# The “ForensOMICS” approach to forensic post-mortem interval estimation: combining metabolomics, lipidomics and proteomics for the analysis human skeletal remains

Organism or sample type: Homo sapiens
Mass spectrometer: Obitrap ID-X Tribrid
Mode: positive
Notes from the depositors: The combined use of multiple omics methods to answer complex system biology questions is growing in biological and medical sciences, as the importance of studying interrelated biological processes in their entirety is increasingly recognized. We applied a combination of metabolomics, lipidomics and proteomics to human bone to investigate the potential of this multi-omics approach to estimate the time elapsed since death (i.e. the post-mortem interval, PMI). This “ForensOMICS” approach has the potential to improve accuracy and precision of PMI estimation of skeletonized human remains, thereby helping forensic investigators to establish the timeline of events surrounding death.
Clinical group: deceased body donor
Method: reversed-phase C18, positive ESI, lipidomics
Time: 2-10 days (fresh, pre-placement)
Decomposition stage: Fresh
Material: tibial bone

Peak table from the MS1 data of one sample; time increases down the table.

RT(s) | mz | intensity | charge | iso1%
716 | 789.612 | 7.8e5 | - | -
716 | 1038.776 | 7.7e5 | - | -
716 | 820.516 | 6.8e5 | 2 | 103
716 | 823.075 | 6.3e5 | - | -
717 | 1184.844 | 2.4e6 | 1 | 51
717 | 949.722 | 2.3e6 | - | -
717 | 1140.818 | 2.3e6 | - | -
717 | 920.689 | 2.1e6 | - | -
717 | 902.628 | 1.4e6 | - | -
717 | 893.680 | 1.4e6 | 1 | 78
717 | 687.933 | 1.4e6 | 2 | 53
717 | 1009.743 | 1.3e6 | - | -
717 | 549.488 | 1.3e6 | 1 | 50
717 | 894.810 | 1.2e6 | 1 | 53
717 | 575.503 | 1.2e6 | 1 | 36
717 | 628.499 | 1.0e6 | - | -
717 | 967.663 | 1.0e6 | 1 | 97
717 | 547.472 | 9.8e5 | 1 | 40
717 | 863.536 | 8.9e5 | - | -
717 | 827.417 | 7.1e5 | - | -
717 | 931.635 | 7.1e5 | 2 | 135
717 | 994.751 | 6.1e5 | - | -
717 | 976.163 | 5.7e5 | - | -
718 | 989.677 | 7.5e5 | - | -
719 | 1012.192 | 7.2e5 | - | -
719 | 847.045 | 6.3e5 | - | -
719 | 599.881 | 6.1e5 | - | -
720 | 839.839 | 1.1e6 | - | -
720 | 919.702 | 8.9e5 | - | -
720 | 881.115 | 8.3e5 | - | -
720 | 864.037 | 7.4e5 | - | -
720 | 853.756 | 7.2e5 | - | -
720 | 573.488 | 6.9e5 | - | -
720 | 841.523 | 9.6e5 | - | -
720 | 867.679 | 8.8e5 | - | -
721 | 731.960 | 1.5e6 | 2 | 56
721 | 1097.795 | 1.4e6 | - | -
722 | 801.061 | 1.1e6 | - | -
722 | 508.660 | 6.8e5 | - | -
722 | 823.075 | 6.6e5 | - | -
722 | 906.698 | 6.4e5 | - | -
722 | 925.142 | 6.4e5 | - | -
722 | 666.422 | 6.3e5 | - | -
722 | 523.670 | 6.0e5 | - | -
722 | 776.487 | 5.8e5 | - | -
722 | 660.986 | 1.6e6 | - | -
722 | 638.973 | 1.4e6 | - | -
722 | 844.586 | 1.3e6 | - | -
722 | 636.446 | 1.3e6 | - | -
722 | 567.362 | 1.1e6 | - | -
722 | 909.620 | 9.9e5 | - | -
722 | 873.873 | 9.8e5 | - | -
723 | 916.794 | 2.0e6 | - | -
723 | 666.131 | 1.1e6 | - | -
723 | 945.711 | 8.3e5 | 1 | 71
724 | 914.814 | 1.4e6 | 1 | 82
724 | 554.393 | 7.2e5 | - | -
724 | 705.513 | 6.2e5 | - | -
724 | 612.504 | 6.9e5 | - | -
724 | 968.667 | 6.5e5 | - | -
724 | 1098.798 | 5.9e5 | - | -
724 | 953.649 | 5.8e5 | - | -
725 | 1141.822 | 1.8e6 | - | -
725 | 519.042 | 1.6e6 | - | -
725 | 596.509 | 8.2e5 | - | -
725 | 621.894 | 8.0e5 | - | -
725 | 948.801 | 7.3e5 | 1 | 84
725 | 940.830 | 6.2e5 | - | -
725 | 990.681 | 6.0e5 | - | -
725 | 745.587 | 5.9e5 | - | -
726 | 922.784 | 2.1e6 | - | -
726 | 896.769 | 6.5e5 | - | -
727 | 583.410 | 1.0e6 | 3 | 64
727 | 419.316 | 6.5e5 | - | -
727 | 582.037 | 8.2e5 | - | -
728 | 607.429 | 1.6e6 | - | -
729 | 557.915 | 2.7e6 | - | -
729 | 524.374 | 9.8e5 | - | -
729 | 958.842 | 9.2e5 | 1 | 67
729 | 668.983 | 8.5e5 | - | -
729 | 611.388 | 6.1e5 | - | -
729 | 986.872 | 5.7e5 | - | -
729 | 932.826 | 1.3e6 | - | -
729 | 637.115 | 7.5e5 | - | -
729 | 596.378 | 6.7e5 | - | -
729 | 960.854 | 6.4e5 | - | -
730 | 735.022 | 1.2e6 | - | -
730 | 783.726 | 1.1e6 | 1 | 25
730 | 479.310 | 8.0e5 | - | -
730 | 539.718 | 6.4e5 | - | -
730 | 569.069 | 6.2e5 | - | -
731 | 782.723 | 1.9e6 | - | -
731 | 578.413 | 1.2e6 | - | -
732 | 577.744 | 2.0e6 | 1 | 27
732 | 813.693 | 2.0e6 | 1 | 57
732 | 607.764 | 1.2e6 | - | -
732 | 651.121 | 1.0e6 | 3 | 106
732 | 483.879 | 8.4e5 | - | -
732 | 523.001 | 8.3e5 | - | -
732 | 627.102 | 7.1e5 | - | -
